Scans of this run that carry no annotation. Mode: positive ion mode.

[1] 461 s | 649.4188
mz,intensity
99.0857,1
103.0445,2
117.0955,5
131.0744,3
157.1079,1
157.1259,1
175.1362,3
233.1768,1
255.1622,1
463.2589,1
545.3665,1
613.4078,3
613.9080,3
620.4138,2
646.4760,1
647.3953,1
647.4519,1
649.4166,100

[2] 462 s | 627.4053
mz,intensity
103.0435,1
117.0956,3
131.0758,2
157.1253,1
175.1374,3
186.1292,1
233.1791,1
313.2027,1
361.1822,1
419.2300,1
477.2618,1
591.3940,2
591.8927,1
592.3923,1
593.3481,1
598.4002,1
598.9006,1
627.4024,100

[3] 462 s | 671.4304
mz,intensity
103.0434,1
117.0950,4
131.0744,1
157.1076,1
175.1364,3
186.1269,2
233.1766,2
333.1570,2
348.2918,2
391.1934,2
449.2365,2
507.2800,2
565.3240,1
623.3602,1
635.4217,1
642.4240,2
642.9260,1
671.4300,100

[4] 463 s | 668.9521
mz,intensity
117.0960,43
131.0769,21
133.0910,17
157.1074,27
175.1370,53
186.1309,22
233.1771,36
313.2028,20
391.1993,22
565.3181,24
623.3616,38
635.4150,29
635.9017,17
642.4333,34
642.9272,23
665.4411,100
665.9486,45
666.4415,23

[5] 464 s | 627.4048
mz,intensity
103.0433,1
115.0805,1
117.0955,3
131.0748,1
147.0683,1
157.1084,1
175.1371,3
361.1859,1
389.2543,1
419.2289,1
477.2710,1
535.3150,1
591.3997,1
591.8889,1
593.3552,1
598.4035,2
598.9000,1
627.4037,100

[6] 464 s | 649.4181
mz,intensity
103.0435,2
117.0947,4
175.1371,3
233.1794,1
289.1296,1
347.1722,2
405.2141,2
471.3807,3
472.3883,1
521.2979,1
579.3315,2
613.4042,1
620.4144,2
620.9180,2
621.4148,1
637.3802,1
647.4203,2
649.4160,100

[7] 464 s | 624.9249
mz,intensity
99.0857,35
103.0433,47
117.0949,100
131.0768,31
165.0949,30
175.1369,99
233.1759,43
361.1861,47
419.2263,51
477.2668,39
535.3079,41
591.3884,37
593.3484,45
598.4038,62
598.9041,45
621.4112,30
621.9195,30
622.0289,53

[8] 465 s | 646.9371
mz,intensity
103.0423,29
117.0956,90
157.1082,28
157.1255,25
175.1356,58
233.1790,24
255.1581,24
405.2168,28
463.2537,23
471.3833,100
472.3847,26
521.2950,24
613.4004,23
620.4146,56
620.9141,29
637.3803,48
643.4323,53
643.9341,34

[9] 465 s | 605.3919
mz,intensity
103.0434,2
117.0955,3
131.0736,1
157.1257,1
165.0954,15
166.0990,2
175.1377,3
233.1796,2
375.1995,1
389.2526,1
431.3913,1
433.2408,2
549.3240,1
569.3750,2
576.3873,3
576.8878,1
603.4080,1
605.3898,100

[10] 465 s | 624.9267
mz,intensity
103.0427,34
115.0793,20
117.0958,100
175.1368,63
233.1798,35
313.2052,30
361.1881,37
419.2250,29
477.2687,37
535.3187,30
591.3931,34
593.3521,31
598.4052,88
598.9082,39
621.4129,35
621.9034,21
622.0331,61
623.0329,26

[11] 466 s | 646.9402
mz,intensity
103.0420,15
117.0950,40
131.0739,13
175.1363,28
255.1634,16
313.2032,13
347.1729,25
463.2535,13
471.3809,100
472.3866,38
521.2967,15
620.4125,36
620.9172,21
637.3824,17
643.4313,54
643.9275,34
644.4545,15
645.3884,16

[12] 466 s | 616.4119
mz,intensity
103.0435,64
117.0949,82
147.0674,22
175.1374,34
205.1095,21
233.1784,41
361.1866,44
419.2290,76
477.2658,66
535.3079,49
536.3120,29
593.3526,67
612.8829,33
613.3774,100
613.4454,22
613.8742,73
614.3792,33
614.4360,21

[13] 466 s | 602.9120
mz,intensity
99.0854,14
103.0423,29
117.0945,36
157.1110,17
157.1254,16
165.0946,100
175.1371,31
233.1804,19
313.2000,14
375.2006,18
389.2555,14
433.2367,12
491.2857,21
549.3264,15
576.3890,31
576.8915,33
599.3921,14
601.3574,16

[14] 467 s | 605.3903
mz,intensity
103.0435,2
117.0956,3
131.0725,1
165.0960,10
166.0978,1
175.1380,2
317.1588,1
331.2125,1
375.2053,2
431.3888,1
433.2432,2
491.2845,1
549.3257,2
576.3888,2
576.8856,1
602.3896,2
603.4023,1
605.3912,100

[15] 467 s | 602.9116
mz,intensity
103.0438,42
115.0806,34
117.0945,43
157.1264,30
165.0941,100
175.1376,54
176.1451,21
233.1788,40
375.2029,56
389.2522,33
433.2446,61
491.2823,36
549.3226,35
569.3779,21
576.3878,75
576.8878,46
599.3906,41
601.3607,25

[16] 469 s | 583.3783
mz,intensity
87.0481,1
117.0586,1
117.0964,4
131.0736,1
175.1343,2
313.2049,1
331.1750,1
371.2483,1
389.2561,1
447.3008,2
547.3580,2
547.8627,2
548.3673,1
548.8644,1
554.3805,3
554.8751,1
555.3843,1
583.3768,100

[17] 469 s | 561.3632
mz,intensity
87.0494,4
131.0761,14
149.1362,3
175.1360,5
389.2444,4
403.2287,4
493.3330,3
525.3510,36
525.8541,22
526.3552,9
558.0250,18
558.2889,5
558.3590,28
558.6970,18
559.0197,8
559.3242,4
559.3699,11
561.3647,100

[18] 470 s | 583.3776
mz,intensity
81.0366,1
117.0585,1
117.0967,3
131.0742,1
175.1407,1
233.1761,2
331.1751,1
331.2066,1
389.2225,2
429.2938,1
447.2638,2
505.2975,2
547.3649,1
554.3734,4
554.8748,2
555.3830,1
563.3358,1
583.3768,100

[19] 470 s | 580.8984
mz,intensity
115.0795,21
117.0588,17
117.0962,67
133.1026,17
142.9423,17
175.1346,30
233.1771,34
255.1571,27
331.2112,16
389.2188,45
447.2550,47
505.2933,27
547.3621,26
554.3761,100
554.8746,66
577.3979,26
578.3851,18

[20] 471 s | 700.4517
mz,intensity
81.0370,2
103.0421,3
103.0817,2
117.0966,8
131.0751,10
157.1267,1
175.1378,4
215.1479,2
229.1570,4
277.2213,2
306.2839,4
333.1508,2
603.4017,2
664.4449,6
664.9435,7
665.4521,3
698.4687,2
700.4510,100

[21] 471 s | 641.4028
mz,intensity
103.0794,2
115.0795,4
131.0748,25
175.1384,3
189.1180,4
233.1781,3
291.2366,2
431.3875,2
521.2943,4
579.3342,3
605.3914,21
605.8907,16
606.3883,7
606.8948,3
638.3873,11
638.8954,9
639.3931,7
641.4012,100

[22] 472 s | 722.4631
mz,intensity
99.0855,2
103.0426,1
117.0956,7
131.0740,3
137.1131,2
157.1075,2
157.1260,1
175.1364,4
186.1273,1
233.1765,4
308.3002,2
313.2005,2
377.1817,2
435.2201,2
551.3087,2
609.3428,1
719.4749,1
722.4655,100

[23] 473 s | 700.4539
mz,intensity
103.0436,2
117.0954,6
131.0748,4
175.1354,6
186.1285,1
215.1480,1
233.1810,2
291.2211,1
306.2836,2
389.2537,1
565.3196,2
623.3636,2
664.4416,2
664.9408,2
671.4548,2
671.9643,1
681.3990,2
700.4508,100

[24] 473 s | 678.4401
mz,intensity
103.0432,2
108.0913,1
117.0955,5
131.0768,2
157.1269,2
175.1379,5
233.1815,2
313.1985,2
331.2088,1
389.2583,1
405.2193,2
521.2961,1
642.4287,4
642.9261,2
649.4440,1
675.4144,2
676.4275,2
678.4388,100

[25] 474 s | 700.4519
mz,intensity
103.0436,1
115.0793,2
117.0958,3
175.1359,3
186.1268,1
233.1784,2
275.1149,1
291.2188,1
313.2046,2
333.1572,1
389.2587,1
391.2021,1
449.2403,1
507.2840,1
565.3187,1
671.4457,2
681.4000,1
700.4517,100

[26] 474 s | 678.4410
mz,intensity
87.0481,1
99.0853,1
103.0436,1
115.0792,1
117.0950,4
131.0756,1
175.1372,3
233.1771,2
313.2023,1
331.2111,1
389.2486,1
405.2132,2
521.2951,1
637.3837,2
642.4321,1
643.4362,1
649.4407,2
678.4380,100

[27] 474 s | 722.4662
mz,intensity
99.0847,1
117.0960,6
157.1118,2
157.1233,2
175.1371,4
186.1278,1
233.1786,2
313.2000,2
377.1852,1
389.2559,2
493.2669,1
505.3304,1
551.3112,1
609.3504,3
667.3917,2
693.4615,2
694.4576,1
722.4648,100

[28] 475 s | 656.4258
mz,intensity
87.0478,1
103.0441,1
117.0956,4
131.0730,2
157.1248,2
175.1380,3
186.1292,1
233.1792,2
313.2042,1
361.1870,2
389.2540,1
419.2275,2
477.2740,1
535.3103,1
620.4143,2
620.9100,1
627.4191,2
656.4250,100

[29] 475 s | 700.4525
mz,intensity
99.0849,1
103.0432,2
115.0781,1
117.0949,5
157.1087,2
158.0813,1
175.1372,3
186.1267,1
233.1783,2
313.2024,1
333.1596,1
449.2341,1
507.2769,1
565.3197,2
623.3653,2
664.4402,1
681.4041,2
700.4518,100

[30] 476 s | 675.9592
mz,intensity
99.0847,23
103.0449,40
108.0888,19
117.0952,100
157.1242,26
175.1380,93
186.1286,23
233.1810,31
313.2034,27
347.1692,20
389.2490,21
405.2137,28
579.3444,21
637.3740,29
649.4361,31
649.9397,27
672.4478,47
672.9508,29

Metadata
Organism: Mus musculus
Acquired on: impact
Latitude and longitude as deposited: 32.84 N, 117.26 W
Treatment: Trypanosoma cruzi infection (CL+Luc)
Material: feces
Method: LC-MS C18 positive ESI, maXis Impact
Infection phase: pre
Extract: 50% methanol
Health: Chagas disease (infected)
Time: day 0 post-infection
